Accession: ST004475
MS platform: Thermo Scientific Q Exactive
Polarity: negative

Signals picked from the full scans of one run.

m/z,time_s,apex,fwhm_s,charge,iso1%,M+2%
112.041,863,1.7e5,3,-,-,-
106.041,863,1.6e5,3,-,-,-
124.040,863,1.6e5,3,-,-,-
123.057,863,1.4e5,3,-,-,-
124.052,863,1.3e5,3,-,-,-
94.030,863,1.3e5,3,-,-,-
118.051,863,1.2e5,3,-,-,-
144.067,863,1.2e5,3,-,-,-
158.082,863,1.2e5,3,-,-,-
137.036,863,1.1e5,3,-,-,-
86.025,863,1.0e5,3,-,-,-
119.076,863,1.0e5,3,-,-,-
118.993,863,9.9e4,3,-,-,-
136.040,863,9.2e4,3,-,-,-
100.004,863,9.1e4,3,-,-,-
164.072,863,8.8e4,3,-,-,-
121.039,863,8.3e4,3,-,-,-
150.056,863,8.0e4,4,-,-,-
88.004,863,7.3e4,3,-,-,-
92.034,863,7.2e4,4,-,-,-
110.036,863,7.1e4,3,-,-,-
144.045,863,6.4e4,3,-,-,-
269.212,863,6.3e4,3,-,-,-
142.051,863,6.2e4,3,-,-,-
125.036,863,6.1e4,3,-,-,-
116.973,863,5.9e4,3,-,-,-
151.051,863,5.7e4,3,-,-,-
110.025,863,5.5e4,4,-,-,-
83.049,863,5.2e4,15,-,-,-
172.098,863,5.2e4,4,-,-,-
83.001,863,5.2e4,10,-,-,-
165.067,863,5.1e4,3,-,-,-
92.025,863,5.0e4,3,-,-,-
102.020,863,4.2e4,3,-,-,-
127.051,863,4.2e4,6,-,-,-
105.019,863,4.1e4,4,-,-,-
127.015,863,3.9e4,3,-,-,-
139.051,863,3.6e4,3,-,-,-
99.047,863,3.6e4,4,-,-,-
181.062,863,3.4e4,5,-,-,-
140.072,863,3.2e4,4,-,-,-
74.024,863,1.9e5,4,-,-,-
184.098,863,9.7e4,6,-,-,-
88.040,863,6.8e4,4,-,-,-
97.041,863,6.7e4,4,-,-,-
121.073,863,4.0e4,4,-,-,-
148.906,864,7.2e4,5,-,-,-
125.900,865,3.9e5,4,-,-,-
141.070,868,1.7e5,8,-,-,-
140.964,868,1.5e5,4,-,-,-
156.998,870,8.5e4,14,-,-,-
148.906,870,7.2e4,10,-,-,-
105.955,870,8.2e4,8,-,-,-
140.964,871,1.6e5,3,-,-,-
141.071,873,1.6e5,7,-,-,-
140.963,875,1.7e5,4,-,-,-
115.004,875,3.9e4,24,-,-,-
246.981,878,6.8e4,90,-,-,-
124.040,878,6.6e4,3,-,-,-
86.025,878,6.1e4,3,-,-,-
124.052,878,5.7e4,4,-,-,-
135.051,878,4.7e4,5,-,-,-
121.073,878,4.4e4,6,-,-,-
97.000,878,3.9e4,11,-,-,-
118.051,878,3.6e4,3,-,-,-
96.939,878,3.4e4,6,-,-,-
83.001,878,3.2e4,4,-,-,-
141.070,879,1.7e5,6,-,-,-
148.906,880,7.9e4,4,-,-,-
162.960,881,6.8e4,115,-,-,-
140.963,883,1.7e5,9,-,-,-
96.939,883,3.9e4,19,-,-,-
105.955,885,7.1e4,19,-,-,-
141.071,887,1.7e5,4,-,-,-
97.000,887,3.8e4,12,-,-,-
119.077,887,3.3e4,14,-,-,-
140.964,889,1.6e5,6,-,-,-
148.906,890,7.4e4,4,-,-,-
141.070,892,1.5e5,6,-,-,-
148.906,894,7.1e4,6,-,-,-
228.932,895,3.5e4,99,-,-,-
140.964,896,1.6e5,8,-,-,-
156.998,897,9.0e4,25,-,-,-
141.070,899,1.6e5,6,-,-,-
105.955,899,6.9e4,14,-,-,-
198.954,901,4.0e4,137,-,-,-
140.963,902,1.6e5,16,-,-,-
83.001,902,4.3e4,16,-,-,-
118.993,902,3.8e4,20,-,-,-
124.040,903,6.4e4,4,-,-,-
86.025,903,6.2e4,4,-,-,-
119.077,903,4.5e4,2,-,-,-
301.217,903,4.4e4,4,-,-,-
156.998,905,9.0e4,16,-,-,-
141.071,905,1.5e5,7,-,-,-
148.906,912,7.2e4,25,-,-,-
141.071,913,1.6e5,6,-,-,-
140.964,917,1.8e5,2,-,-,-
172.098,917,7.6e4,4,-,-,-
271.228,917,7.0e4,2,-,-,-
305.023,917,3.9e4,5,-,-,-
97.000,919,4.8e4,9,-,-,-
141.071,919,3.1e5,7,-,-,-
116.035,919,3.1e5,2,-,-,-
130.051,919,2.1e5,2,-,-,-
112.041,919,1.8e5,2,-,-,-
158.082,919,1.5e5,4,-,-,-
144.067,919,1.4e5,2,-,-,-
145.087,919,1.1e5,4,-,-,-
116.973,919,1.0e5,2,-,-,-
137.036,919,1.0e5,17,-,-,-
118.051,919,1.0e5,2,-,-,-
92.034,919,9.7e4,2,-,-,-
100.004,919,8.4e4,17,-,-,-
83.049,919,7.9e4,3,-,-,-
135.051,919,5.8e4,2,-,-,-
110.025,919,5.4e4,18,-,-,-
121.073,919,5.4e4,3,-,-,-
127.015,919,4.6e4,4,-,-,-
72.993,919,4.5e4,5,-,-,-
153.017,919,4.5e4,2,-,-,-
89.051,919,4.4e4,3,-,-,-
186.113,919,4.2e4,7,-,-,-
141.030,919,4.0e4,4,-,-,-
128.072,919,3.7e4,4,-,-,-
140.072,919,3.4e4,4,-,-,-
83.001,920,4.3e4,11,-,-,-
156.998,921,7.1e4,7,-,-,-
140.963,923,1.9e5,12,-,-,-
184.098,923,1.2e5,15,-,-,-
129.077,923,6.8e4,4,-,-,-
205.072,923,5.2e4,23,-,-,-
213.015,924,5.3e4,161,-,-,-
141.070,925,1.9e5,3,-,-,-
282.958,925,9.2e4,114,-,-,-
269.212,926,9.1e4,9,-,-,-
297.243,926,7.3e4,19,-,-,-
83.001,926,4.0e4,18,-,-,-
105.955,927,8.0e4,32,-,-,-
83.049,927,4.7e4,30,-,-,-
115.004,927,7.7e4,27,-,-,-
119.077,927,7.3e4,8,-,-,-
139.020,927,6.3e4,14,-,-,-
218.006,928,6.8e4,23,-,-,-
201.025,929,2.0e5,20,1,14,15
141.070,929,1.5e5,5,-,-,-
102.056,929,1.5e5,37,-,-,-
260.976,929,1.0e5,299,-,-,-
505.988,929,7.8e4,13,-,-,-
352.213,929,7.4e4,3,-,-,-
236.971,929,7.3e4,23,-,-,-
299.202,929,6.9e4,20,-,-,-
301.217,929,6.1e4,29,1,26,-
132.982,929,5.0e4,17,-,-,-
181.062,929,4.4e4,12,-,-,-
303.145,929,4.2e4,17,-,-,-
260.892,929,4.1e4,19,-,-,-
364.961,929,3.5e4,24,-,-,-
174.992,930,1.8e5,19,-,-,-
212.835,931,3.4e4,10,-,-,-
145.098,932,6.3e4,5,-,-,-
197.093,932,4.1e4,5,-,-,-
96.960,932,3.5e5,12,-,-,-
117.056,932,2.9e5,2,-,-,-
130.061,932,2.2e5,2,-,-,-
116.035,932,1.8e5,2,-,-,-
105.017,932,1.7e5,2,-,-,-
121.073,932,1.4e5,2,-,-,-
124.040,932,1.1e5,9,-,-,-
124.052,932,1.1e5,5,-,-,-
120.989,932,1.1e5,4,-,-,-
92.034,932,1.0e5,2,-,-,-
118.051,932,9.4e4,2,-,-,-
144.067,932,9.3e4,2,-,-,-
158.082,932,9.2e4,2,-,-,-
224.166,932,9.1e4,2,-,-,-
156.997,932,8.7e4,2,-,-,-
90.028,932,8.7e4,2,-,-,-
123.036,932,8.6e4,2,-,-,-
215.051,932,8.1e4,2,-,-,-
92.012,932,7.9e4,2,-,-,-
94.972,932,7.9e4,16,-,-,-
164.072,932,7.6e4,17,-,-,-
159.103,932,7.2e4,4,-,-,-
77.015,932,6.4e4,2,-,-,-
105.019,932,6.4e4,2,-,-,-
110.036,932,5.7e4,13,-,-,-
151.051,932,5.5e4,9,-,-,-
173.118,932,5.5e4,4,-,-,-
144.045,932,5.2e4,12,-,-,-
165.078,932,4.0e4,8,-,-,-
139.051,932,3.9e4,18,-,-,-
138.067,932,3.7e4,7,-,-,-
153.067,932,3.7e4,9,-,-,-
196.073,932,3.3e4,8,-,-,-
98.972,933,1.1e5,7,-,-,-
215.838,933,2.4e5,15,-,-,-
97.000,933,1.8e5,4,-,-,-
96.976,933,1.3e5,13,-,-,-
217.836,933,9.9e4,17,-,-,-
133.051,933,8.8e4,26,-,-,-
298.931,933,8.1e4,24,-,-,-
179.056,933,7.0e4,14,-,-,-
194.906,934,3.8e5,6,-,-,-
158.939,934,1.7e5,23,-,-,-
336.887,934,1.1e5,9,-,-,-
117.929,934,9.9e4,7,-,-,-
195.906,934,6.5e4,5,-,-,-
236.953,934,5.6e4,5,-,-,-
434.864,934,5.5e4,7,-,-,-
205.035,934,4.8e4,7,-,-,-
254.959,934,3.7e4,12,-,-,-
456.846,934,3.5e4,9,-,-,-
216.928,935,3.4e5,13,-,-,-
134.895,935,1.7e5,5,-,-,-
314.905,935,1.6e5,8,-,-,-
140.964,935,1.3e5,17,-,-,-
412.882,935,7.5e4,7,-,-,-
177.040,935,6.6e4,27,-,-,-
136.892,935,5.7e4,5,-,-,-
197.895,935,5.2e4,5,-,-,-
118.999,935,3.9e4,8,-,-,-
161.914,935,3.5e4,7,-,-,-
176.936,935,3.7e5,8,-,-,-
159.965,935,1.7e5,15,-,-,-
254.913,935,1.3e5,9,-,-,-
292.923,935,1.2e5,6,-,-,-
163.025,936,8.9e4,10,-,-,-
173.009,936,4.0e4,8,-,-,-
198.918,936,7.6e4,10,-,-,-
138.980,936,5.8e4,3,-,-,-
191.104,936,5.0e4,9,-,-,-
117.075,936,4.1e4,8,-,-,-
337.040,936,3.3e4,10,-,-,-
78.981,937,6.7e4,6,-,-,-
242.080,937,5.8e4,7,-,-,-
116.983,937,4.8e4,9,-,-,-
80.963,937,3.6e4,15,-,-,-
303.233,938,4.3e4,29,-,-,-
174.947,939,3.6e5,132,-,-,-
141.071,939,1.1e5,4,-,-,-
155.064,939,3.6e4,10,-,-,-
78.981,940,5.6e4,15,-,-,-
123.036,940,4.8e4,4,-,-,-
294.993,943,6.2e4,85,-,-,-
390.294,944,1.2e5,31,-,-,-
141.070,944,1.1e5,7,-,-,-
200.943,946,6.1e4,139,-,-,-
119.077,947,3.7e4,4,-,-,-
141.071,948,1.1e5,4,-,-,-
95.010,949,3.2e4,20,-,-,-
156.998,950,1.5e5,16,-,-,-
346.260,951,9.4e4,4,-,-,-
118.993,951,9.1e4,4,-,-,-
97.000,952,1.2e5,6,-,-,-
140.964,952,7.9e4,2,-,-,-
155.063,952,5.3e4,18,-,-,-
140.963,954,1.1e5,9,-,-,-
156.998,955,1.7e5,7,-,-,-
96.939,956,1.2e5,9,-,-,-
119.077,959,1.3e5,2,-,-,-
92.034,959,5.9e4,2,-,-,-
118.994,959,4.8e4,6,-,-,-
118.051,959,4.1e4,2,-,-,-
105.019,959,3.7e4,2,-,-,-
77.015,959,3.4e4,4,-,-,-
97.000,960,1.1e5,11,-,-,-
155.063,960,5.9e4,11,-,-,-
141.070,960,1.1e5,11,-,-,-
121.073,960,5.3e4,4,-,-,-
154.940,964,5.6e4,9,-,-,-
96.960,965,1.8e5,12,-,-,-
97.000,967,8.4e4,2,-,-,-
141.071,967,9.2e4,2,-,-,-
155.064,967,4.8e4,6,-,-,-
94.951,967,3.5e4,3,-,-,-
95.011,967,3.2e4,6,-,-,-
96.960,968,1.9e5,4,-,-,-
140.964,970,1.1e5,2,-,-,-
96.939,970,1.0e5,5,-,-,-
98.974,971,5.9e4,41,-,-,-
140.963,974,1.1e5,5,-,-,-
96.939,974,9.5e4,5,-,-,-
154.940,974,5.9e4,11,-,-,-
94.951,974,4.0e4,17,-,-,-
95.011,976,3.5e4,4,-,-,-
96.960,979,1.8e5,4,-,-,-
119.077,980,4.7e4,7,-,-,-
120.988,980,4.6e4,9,-,-,-
121.039,981,3.9e4,4,-,-,-
141.070,982,1.1e5,7,-,-,-
155.063,982,6.1e4,3,-,-,-
96.960,982,1.8e5,16,-,-,-
121.073,985,6.1e4,2,-,-,-
130.061,986,1.8e5,2,-,-,-
346.260,986,1.4e5,2,-,-,-
417.322,986,1.4e5,3,-,-,-
269.212,986,1.3e5,2,-,-,-
297.243,986,1.0e5,2,-,-,-
271.228,986,8.6e4,2,-,-,-
124.052,986,8.5e4,2,-,-,-
164.072,986,7.2e4,2,-,-,-
224.166,986,5.8e4,2,-,-,-
165.078,986,5.4e4,2,-,-,-
99.047,986,4.8e4,2,-,-,-
197.093,986,4.6e4,2,-,-,-
137.061,986,4.3e4,3,-,-,-
172.098,986,4.2e4,4,-,-,-
144.067,986,4.1e4,2,-,-,-
165.067,986,4.0e4,3,-,-,-
173.118,986,3.9e4,2,-,-,-
235.182,986,3.8e4,2,-,-,-
153.067,986,3.6e4,2,-,-,-
473.218,986,3.6e4,3,-,-,-
299.259,986,3.4e4,2,-,-,-
95.011,988,3.7e4,11,-,-,-
96.939,990,9.3e4,11,-,-,-
123.036,991,4.4e4,5,-,-,-
119.077,992,7.1e4,7,-,-,-
155.064,992,6.4e4,12,-,-,-
131.091,992,4.3e4,6,-,-,-
97.000,992,9.0e4,12,-,-,-
154.940,993,6.5e4,14,-,-,-
96.939,994,8.8e4,9,-,-,-
140.963,996,1.2e5,14,-,-,-
94.951,996,4.3e4,17,-,-,-
111.020,1000,2.9e5,2,-,-,-
119.077,1000,1.0e5,7,-,-,-
118.994,1000,9.5e4,5,-,-,-
123.036,1000,4.5e4,3,-,-,-
118.051,1000,3.9e4,5,-,-,-
118.994,1001,8.5e4,14,-,-,-
98.974,1005,4.5e4,3,-,-,-
141.071,1007,1.2e5,8,-,-,-
97.000,1007,8.5e4,14,-,-,-
95.010,1007,4.6e4,9,-,-,-
155.064,1007,6.8e4,14,-,-,-
271.228,1012,6.3e4,4,-,-,-
158.082,1012,3.9e4,4,-,-,-
141.071,1012,9.7e4,4,-,-,-
95.011,1012,3.7e4,9,-,-,-
140.964,1013,1.1e5,12,-,-,-
96.939,1013,8.3e4,6,-,-,-
156.998,1015,2.1e5,59,-,-,-
118.994,1015,8.0e4,4,-,-,-
119.077,1015,7.7e4,3,-,-,-
121.039,1015,6.1e4,11,-,-,-
94.951,1016,4.5e4,5,-,-,-
130.061,1017,2.5e5,2,-,-,-
121.073,1017,1.5e5,5,-,-,-
151.061,1017,1.4e5,152,-,-,-
120.988,1017,1.3e5,4,-,-,-
123.036,1017,1.2e5,2,-,-,-
105.017,1017,1.2e5,2,-,-,-
116.035,1017,8.6e4,4,-,-,-
92.034,1017,7.3e4,2,-,-,-
104.021,1017,6.7e4,2,-,-,-
346.260,1017,6.3e4,4,-,-,-
125.036,1017,6.2e4,2,-,-,-
77.015,1017,5.5e4,4,-,-,-
105.019,1017,5.3e4,4,-,-,-
130.051,1017,5.2e4,5,-,-,-
144.067,1017,4.5e4,5,-,-,-
140.963,1021,1.2e5,11,-,-,-
154.939,1023,6.8e4,11,-,-,-
96.960,1024,1.8e5,76,-,-,-
121.039,1024,3.3e4,6,-,-,-
98.974,1025,5.2e4,8,-,-,-
111.020,1026,3.2e5,3,-,-,-
119.077,1026,1.4e5,4,-,-,-
118.994,1026,9.8e4,4,-,-,-
123.036,1026,7.8e4,2,-,-,-
135.051,1026,7.5e4,6,-,-,-
164.072,1026,6.5e4,4,-,-,-
92.034,1026,5.3e4,2,-,-,-
131.091,1026,4.2e4,10,-,-,-
105.019,1026,4.1e4,6,-,-,-
77.015,1026,3.7e4,2,-,-,-
118.051,1026,3.6e4,4,-,-,-
473.218,1026,3.4e4,4,-,-,-
269.212,1027,9.3e4,7,-,-,-
271.228,1027,7.1e4,2,-,-,-
97.001,1027,7.1e4,4,-,-,-
155.064,1027,5.7e4,6,-,-,-
119.077,1027,5.3e4,4,-,-,-
95.011,1027,3.2e4,7,-,-,-
95.010,1032,4.7e4,21,-,-,-
97.000,1033,7.2e4,5,-,-,-
121.039,1034,5.9e4,4,-,-,-
119.077,1034,5.5e4,2,-,-,-
98.974,1034,4.7e4,9,-,-,-
118.993,1035,8.4e4,9,-,-,-
154.940,1035,7.0e4,15,-,-,-
140.963,1035,1.1e5,6,-,-,-
195.906,1038,7.1e4,52,1,13,-
96.939,1038,7.8e4,15,-,-,-
130.061,1039,3.9e5,2,-,-,-
94.030,1039,1.6e5,2,-,-,-
99.047,1039,1.3e5,2,-,-,-
124.052,1039,1.2e5,2,-,-,-
